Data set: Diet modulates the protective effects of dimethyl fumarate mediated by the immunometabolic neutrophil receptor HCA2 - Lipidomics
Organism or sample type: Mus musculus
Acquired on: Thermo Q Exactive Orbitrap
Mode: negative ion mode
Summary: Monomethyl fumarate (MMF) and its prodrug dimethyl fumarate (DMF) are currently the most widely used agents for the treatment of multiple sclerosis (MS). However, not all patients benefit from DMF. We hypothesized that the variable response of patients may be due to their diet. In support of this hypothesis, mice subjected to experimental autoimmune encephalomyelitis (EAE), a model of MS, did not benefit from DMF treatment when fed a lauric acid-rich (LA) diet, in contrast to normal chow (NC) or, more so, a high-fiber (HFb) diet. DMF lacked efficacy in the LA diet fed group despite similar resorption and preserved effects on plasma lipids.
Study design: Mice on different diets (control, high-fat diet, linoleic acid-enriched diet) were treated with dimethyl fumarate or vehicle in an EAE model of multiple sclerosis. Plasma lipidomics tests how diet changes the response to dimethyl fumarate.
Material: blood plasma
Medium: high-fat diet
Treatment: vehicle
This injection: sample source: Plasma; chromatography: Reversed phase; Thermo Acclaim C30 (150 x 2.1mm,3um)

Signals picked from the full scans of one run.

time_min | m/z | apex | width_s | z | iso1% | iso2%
3.14 | 530.301 | 6.6e5 | 15 | - | - | -
3.14 | 557.320 | 3.3e5 | 26 | - | - | -
3.24 | 974.629 | 8.2e5 | 9 | - | - | -
3.29 | 528.308 | 4.3e5 | 12 | - | - | -
3.39 | 702.320 | 5.9e5 | 14 | - | - | -
3.39 | 546.280 | 2.8e5 | 8 | - | - | -
3.44 | 524.335 | 6.4e5 | 14 | - | - | -
3.44 | 1926.169 | 3.2e5 | 14 | 1 | 98 | -
3.44 | 1971.198 | 3.0e5 | 14 | 1 | 57 | -
3.44 | 2058.247 | 1.9e5 | 11 | 1 | 130 | -
3.44 | 588.330 | 1.3e5 | 30 | - | - | -
3.48 | 653.405 | 5.1e5 | 11 | - | - | -
3.48 | 1838.118 | 4.5e5 | 16 | 1 | 87 | 45
3.48 | 464.313 | 4.2e5 | 13 | - | - | -
3.48 | 1882.142 | 3.8e5 | 13 | 1 | 102 | 47
3.48 | 496.303 | 1.6e5 | 11 | - | - | -
3.48 | 1929.183 | 8.4e4 | 11 | - | - | -
3.53 | 1794.093 | 3.9e5 | 19 | 1 | 97 | 48
3.58 | 1750.067 | 3.6e5 | 14 | - | - | -
3.58 | 1706.042 | 3.1e5 | 17 | 1 | 96 | 54
3.58 | 1662.018 | 2.9e5 | 22 | 1 | 93 | 55
3.58 | 594.338 | 1.3e5 | 11 | - | - | -
3.58 | 1135.509 | 1.2e5 | 17 | - | - | -
3.58 | 391.285 | 8.3e4 | 20 | - | - | -
3.62 | 436.282 | 6.9e5 | 11 | 1 | 23 | -
3.62 | 622.333 | 3.1e5 | 14 | 1 | 30 | -
3.62 | 1617.988 | 2.3e5 | 17 | 1 | 80 | 66
3.62 | 1123.508 | 2.3e5 | 14 | 1 | 94 | -
3.62 | 1245.323 | 2.2e5 | 17 | 1 | 56 | -
3.62 | 690.320 | 1.7e5 | 14 | - | - | -
3.62 | 269.248 | 1.7e5 | 14 | - | - | -
3.62 | 1191.497 | 1.5e5 | 11 | - | - | -
3.62 | 981.147 | 1.5e5 | 14 | 1 | 49 | -
3.62 | 1529.937 | 1.5e5 | 20 | 1 | 67 | -
3.62 | 676.161 | 1.2e5 | 30 | 1 | 59 | -
3.62 | 758.309 | 1.2e5 | 11 | - | - | -
3.62 | 1109.494 | 1.0e5 | 11 | - | - | -
3.62 | 744.120 | 9.6e4 | 14 | - | - | -
3.62 | 880.095 | 9.3e4 | 12 | - | - | -
3.62 | 341.999 | 9.2e4 | 30 | - | - | -
